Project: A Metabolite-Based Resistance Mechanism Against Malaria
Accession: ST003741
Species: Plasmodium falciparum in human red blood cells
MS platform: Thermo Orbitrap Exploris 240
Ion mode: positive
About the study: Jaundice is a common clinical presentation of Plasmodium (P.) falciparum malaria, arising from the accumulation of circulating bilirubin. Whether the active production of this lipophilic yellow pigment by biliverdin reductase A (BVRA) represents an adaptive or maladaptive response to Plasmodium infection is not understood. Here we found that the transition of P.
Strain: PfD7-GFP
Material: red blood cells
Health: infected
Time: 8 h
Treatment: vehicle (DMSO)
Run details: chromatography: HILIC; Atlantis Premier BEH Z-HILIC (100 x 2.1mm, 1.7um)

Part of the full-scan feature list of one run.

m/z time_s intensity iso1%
723.2395 903 2.1e5 -
841.9432 903 2.1e5 -
887.4670 903 1.9e5 -
795.5242 903 1.6e5 -
885.5209 903 1.2e5 -
794.4717 903 1.2e5 -
882.6878 903 9.2e4 -
757.7017 904 1.3e5 -
885.7420 904 1.0e5 -
319.0716 905 3.1e5 -
838.1072 905 2.9e5 -
805.5301 905 2.4e5 -
887.5854 905 1.8e5 -
838.3837 905 1.7e5 -
723.4300 905 1.3e5 -
805.4765 905 1.2e5 -
151.0962 905 1.1e5 -
845.4431 905 1.1e5 -
839.7790 905 9.3e4 141
846.4943 905 8.4e4 -
844.9974 905 7.4e4 -
838.2747 906 1.7e5 -
758.5504 906 1.6e5 -
842.9985 906 1.4e5 -
886.3495 906 1.1e5 -
888.9401 906 8.7e4 -
796.7363 907 3.7e5 -
844.6073 907 2.6e5 -
800.2079 907 1.6e5 -
759.1503 907 1.6e5 -
843.0539 907 1.5e5 -
882.5209 907 1.3e5 -
896.2902 908 1.7e5 -
723.4778 908 1.4e5 -
839.8308 908 1.2e5 -
795.8404 908 9.6e4 -
799.9447 909 2.4e5 -
839.1659 909 2.2e5 -
888.4087 909 2.1e5 -
893.5883 909 1.4e5 -
